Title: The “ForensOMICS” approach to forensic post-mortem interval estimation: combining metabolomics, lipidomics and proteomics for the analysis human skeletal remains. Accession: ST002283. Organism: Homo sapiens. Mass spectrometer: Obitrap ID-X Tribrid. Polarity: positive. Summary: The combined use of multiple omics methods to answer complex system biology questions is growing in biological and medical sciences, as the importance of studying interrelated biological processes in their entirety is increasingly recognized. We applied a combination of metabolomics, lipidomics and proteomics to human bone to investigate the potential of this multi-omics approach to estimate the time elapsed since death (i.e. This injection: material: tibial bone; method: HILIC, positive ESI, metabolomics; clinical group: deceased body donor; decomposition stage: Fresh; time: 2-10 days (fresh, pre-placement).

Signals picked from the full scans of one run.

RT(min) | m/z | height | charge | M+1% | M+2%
4.44 | 901.623 | 1.2e5 | - | - | -
4.44 | 596.711 | 1.2e5 | - | - | -
4.44 | 596.508 | 1.2e5 | - | - | -
4.44 | 401.262 | 1.1e5 | - | - | -
4.44 | 456.245 | 1.1e5 | - | - | -
4.44 | 467.300 | 1.1e5 | - | - | -
4.44 | 407.061 | 9.5e4 | - | - | -
4.44 | 452.394 | 9.1e4 | - | - | -
4.44 | 567.694 | 8.9e4 | - | - | -
4.44 | 433.094 | 8.6e4 | - | - | -
4.44 | 833.637 | 8.6e4 | - | - | -
4.44 | 666.421 | 8.6e4 | - | - | -
4.44 | 393.210 | 8.4e4 | - | - | -
4.44 | 572.932 | 8.4e4 | - | - | -
4.44 | 343.209 | 8.3e4 | - | - | -
4.44 | 223.014 | 8.0e4 | - | - | -
4.44 | 496.420 | 7.8e4 | - | - | -
4.44 | 776.485 | 7.5e4 | - | - | -
4.44 | 211.107 | 7.4e4 | - | - | -
4.44 | 172.108 | 7.4e4 | - | - | -
4.44 | 760.461 | 7.1e4 | - | - | -
4.44 | 192.159 | 6.8e4 | - | - | -
4.44 | 710.447 | 6.7e4 | - | - | -
4.44 | 754.473 | 6.6e4 | - | - | -
4.44 | 434.200 | 6.5e4 | - | - | -
4.44 | 412.219 | 6.4e4 | - | - | -
4.44 | 611.721 | 6.2e4 | - | - | -
4.44 | 435.092 | 6.1e4 | - | - | -
4.44 | 162.008 | 6.1e4 | - | - | -
4.44 | 863.535 | 6.0e4 | - | - | -
4.44 | 330.213 | 6.0e4 | - | - | -
4.45 | 183.076 | 3.6e5 | 1 | 10 | -
4.45 | 155.081 | 1.0e5 | - | - | -
4.45 | 300.037 | 9.4e4 | - | - | -
4.45 | 245.160 | 9.4e4 | - | - | -
4.47 | 128.082 | 1.2e5 | - | - | -
4.47 | 286.175 | 8.5e4 | - | - | -
4.48 | 369.177 | 6.2e4 | - | - | -
4.50 | 482.020 | 3.5e5 | 1 | 13 | -
4.50 | 299.044 | 1.2e5 | - | - | -
4.50 | 611.052 | 1.1e5 | - | - | -
4.50 | 421.059 | 8.6e4 | - | - | -
4.50 | 636.779 | 7.4e4 | - | - | -
4.50 | 202.118 | 6.8e4 | - | - | -
4.50 | 608.097 | 6.7e4 | - | - | -
4.50 | 668.982 | 6.2e4 | - | - | -
4.51 | 582.036 | 8.9e4 | - | - | -
4.52 | 197.092 | 2.0e5 | - | - | -
4.52 | 309.095 | 7.0e4 | - | - | -
4.52 | 110.060 | 6.9e4 | - | - | -
4.53 | 482.360 | 3.3e5 | - | - | -
4.53 | 557.914 | 2.7e5 | - | - | -
4.53 | 143.081 | 2.5e5 | - | - | -
4.53 | 316.197 | 2.5e5 | - | - | -
4.53 | 329.181 | 2.4e5 | - | - | -
4.53 | 577.743 | 2.4e5 | - | - | -
4.53 | 182.090 | 2.2e5 | - | - | -
4.53 | 157.060 | 2.0e5 | - | - | -
4.53 | 329.193 | 2.0e5 | - | - | -
4.53 | 687.932 | 1.9e5 | 2 | 62 | -
4.53 | 508.325 | 1.9e5 | - | - | -
4.53 | 553.724 | 1.8e5 | - | - | -
4.53 | 682.997 | 1.7e5 | - | - | -
4.53 | 339.166 | 1.5e5 | - | - | -
4.53 | 342.213 | 1.5e5 | - | - | -
4.53 | 478.974 | 1.5e5 | - | - | -
4.53 | 526.430 | 1.4e5 | 1 | 26 | -
4.53 | 351.164 | 1.3e5 | - | - | -
4.53 | 528.405 | 1.3e5 | 2 | 39 | -
4.53 | 438.378 | 1.2e5 | - | - | -
4.53 | 622.103 | 1.2e5 | 3 | 76 | -
4.53 | 253.129 | 1.1e5 | - | - | -
4.53 | 924.137 | 1.0e5 | - | - | -
4.53 | 651.120 | 9.8e4 | - | - | -
4.53 | 690.995 | 9.7e4 | - | - | -
4.53 | 109.076 | 9.5e4 | - | - | -
4.53 | 213.171 | 9.4e4 | - | - | -
4.53 | 800.559 | 9.4e4 | - | - | -
4.53 | 169.097 | 9.3e4 | - | - | -
4.53 | 910.121 | 7.9e4 | - | - | -
4.53 | 597.334 | 7.6e4 | - | - | -
4.53 | 820.508 | 7.5e4 | - | - | -
4.53 | 708.510 | 7.4e4 | - | - | -
4.53 | 229.129 | 7.1e4 | - | - | -
4.53 | 100.075 | 7.0e4 | - | - | -
4.53 | 495.040 | 6.7e4 | - | - | -
4.53 | 722.508 | 6.7e4 | - | - | -
4.53 | 188.102 | 6.4e4 | - | - | -
4.53 | 624.956 | 6.3e4 | - | - | -
4.53 | 569.068 | 6.1e4 | - | - | -
4.53 | 181.144 | 1.5e5 | - | - | -
4.56 | 201.159 | 1.8e5 | - | - | -
4.57 | 114.102 | 8.8e4 | - | - | -
4.59 | 126.055 | 4.1e5 | - | - | -
4.61 | 144.113 | 2.9e5 | - | - | -
4.61 | 195.160 | 1.2e5 | - | - | -
4.61 | 281.121 | 8.7e4 | - | - | -
4.61 | 312.155 | 8.2e4 | - | - | -
4.62 | 244.129 | 1.5e5 | - | - | -
4.62 | 150.077 | 1.3e5 | - | - | -
4.62 | 397.208 | 1.1e5 | - | - | -
4.62 | 173.128 | 6.3e4 | - | - | -
4.63 | 422.201 | 1.2e5 | 1 | 26 | -
4.64 | 266.111 | 1.8e5 | - | - | -
4.66 | 158.117 | 1.1e5 | - | - | -
4.66 | 585.334 | 9.7e4 | - | - | -
4.67 | 170.128 | 3.4e5 | - | - | -
4.67 | 134.117 | 1.3e5 | - | - | -
4.67 | 400.219 | 1.1e5 | - | - | -
4.67 | 280.126 | 1.1e5 | - | - | -
4.67 | 285.155 | 9.9e4 | - | - | -
4.67 | 307.137 | 8.3e4 | - | - | -
4.67 | 282.108 | 6.4e4 | - | - | -
4.68 | 159.076 | 1.0e5 | - | - | -
4.68 | 151.086 | 8.1e4 | - | - | -
4.69 | 113.090 | 9.8e4 | - | - | -
4.69 | 110.071 | 8.5e4 | - | - | -
4.69 | 114.055 | 6.3e4 | - | - | -
4.69 | 434.203 | 6.2e4 | - | - | -
4.70 | 355.161 | 3.2e5 | 1 | 16 | -
4.70 | 377.143 | 1.8e5 | 1 | 19 | -
4.70 | 173.460 | 1.4e5 | - | - | -
4.70 | 254.053 | 1.0e5 | - | - | -
4.70 | 246.144 | 9.7e4 | - | - | -
4.70 | 171.076 | 9.1e4 | - | - | -
4.70 | 534.387 | 8.5e4 | - | - | -
4.70 | 456.185 | 7.6e4 | - | - | -
4.70 | 165.102 | 5.9e4 | - | - | -
4.71 | 126.055 | 4.1e5 | - | - | -
4.71 | 216.097 | 4.0e5 | - | - | -
4.71 | 199.071 | 3.1e5 | - | - | -
4.71 | 365.143 | 1.6e5 | - | - | -
4.71 | 127.086 | 1.4e5 | - | - | -
4.71 | 343.161 | 8.7e4 | - | - | -
4.71 | 378.175 | 7.6e4 | - | - | -
4.71 | 292.126 | 7.5e4 | - | - | -
4.71 | 385.148 | 7.5e4 | - | - | -
4.71 | 337.148 | 6.8e4 | - | - | -
4.71 | 261.155 | 6.3e4 | - | - | -
4.71 | 365.181 | 6.1e4 | - | - | -
4.71 | 300.155 | 6.0e4 | - | - | -
4.72 | 363.165 | 1.6e5 | - | - | -
4.72 | 208.133 | 7.0e4 | - | - | -
4.74 | 170.092 | 9.4e4 | - | - | -
4.75 | 226.118 | 2.0e5 | - | - | -
4.75 | 270.144 | 1.9e5 | 1 | 16 | 15
4.75 | 493.248 | 1.3e5 | - | - | -
4.75 | 356.192 | 1.2e5 | - | - | -
4.75 | 173.462 | 1.1e5 | - | - | -
4.75 | 371.192 | 1.0e5 | - | - | -
4.75 | 309.095 | 9.2e4 | - | - | -
4.75 | 379.161 | 7.8e4 | - | - | -
4.75 | 225.095 | 6.3e4 | - | - | -
4.77 | 189.123 | 1.2e5 | - | - | -
4.77 | 316.197 | 1.0e5 | - | - | -
4.77 | 329.192 | 9.9e4 | - | - | -
4.78 | 271.139 | 3.1e5 | 1 | 9 | -
4.78 | 194.128 | 3.1e5 | 1 | 9 | -
4.78 | 183.076 | 1.9e5 | - | - | -
4.78 | 287.232 | 6.1e4 | - | - | -
4.80 | 130.097 | 2.5e5 | - | - | -
4.80 | 113.084 | 6.2e4 | - | - | -
4.80 | 514.226 | 5.9e4 | - | - | -
4.81 | 173.459 | 1.4e5 | - | - | -
4.81 | 226.068 | 9.2e4 | - | - | -
4.83 | 166.072 | 3.4e5 | - | - | -
4.83 | 129.085 | 2.4e5 | - | - | -
4.83 | 442.229 | 1.5e5 | - | - | -
4.83 | 538.344 | 1.0e5 | - | - | -
4.83 | 582.370 | 7.3e4 | - | - | -
4.83 | 139.123 | 7.1e4 | - | - | -
4.84 | 468.244 | 8.3e4 | - | - | -
4.84 | 429.245 | 6.9e4 | - | - | -
4.84 | 295.137 | 6.4e4 | - | - | -
4.85 | 245.160 | 1.0e5 | - | - | -
4.86 | 256.129 | 8.3e4 | - | - | -
4.86 | 105.065 | 7.2e4 | - | - | -
4.87 | 312.155 | 2.1e5 | 1 | 15 | -
4.87 | 311.171 | 2.0e5 | - | - | -
4.87 | 129.078 | 1.1e5 | - | - | -
4.87 | 111.055 | 9.8e4 | - | - | -
4.87 | 155.129 | 7.4e4 | - | - | -
4.87 | 284.160 | 7.0e4 | - | - | -
4.87 | 145.133 | 7.0e4 | - | - | -
4.88 | 118.122 | 2.5e5 | - | - | -
4.90 | 185.092 | 8.0e4 | - | - | -
4.90 | 305.156 | 7.9e4 | - | - | -
4.90 | 241.129 | 7.7e4 | - | - | -
4.90 | 178.143 | 7.1e4 | - | - | -
4.91 | 245.185 | 8.9e4 | - | - | -
4.91 | 213.086 | 7.4e4 | - | - | -
4.92 | 267.106 | 3.9e5 | - | - | -
4.92 | 171.124 | 3.8e5 | 1 | 8 | -
4.92 | 158.153 | 2.4e5 | - | - | -
4.92 | 212.102 | 2.1e5 | - | - | -
4.92 | 199.107 | 1.2e5 | - | - | -
4.92 | 330.165 | 9.8e4 | - | - | -
4.92 | 200.102 | 7.2e4 | - | - | -
4.93 | 228.097 | 2.8e5 | 1 | 15 | -
4.93 | 174.123 | 1.6e5 | - | - | -
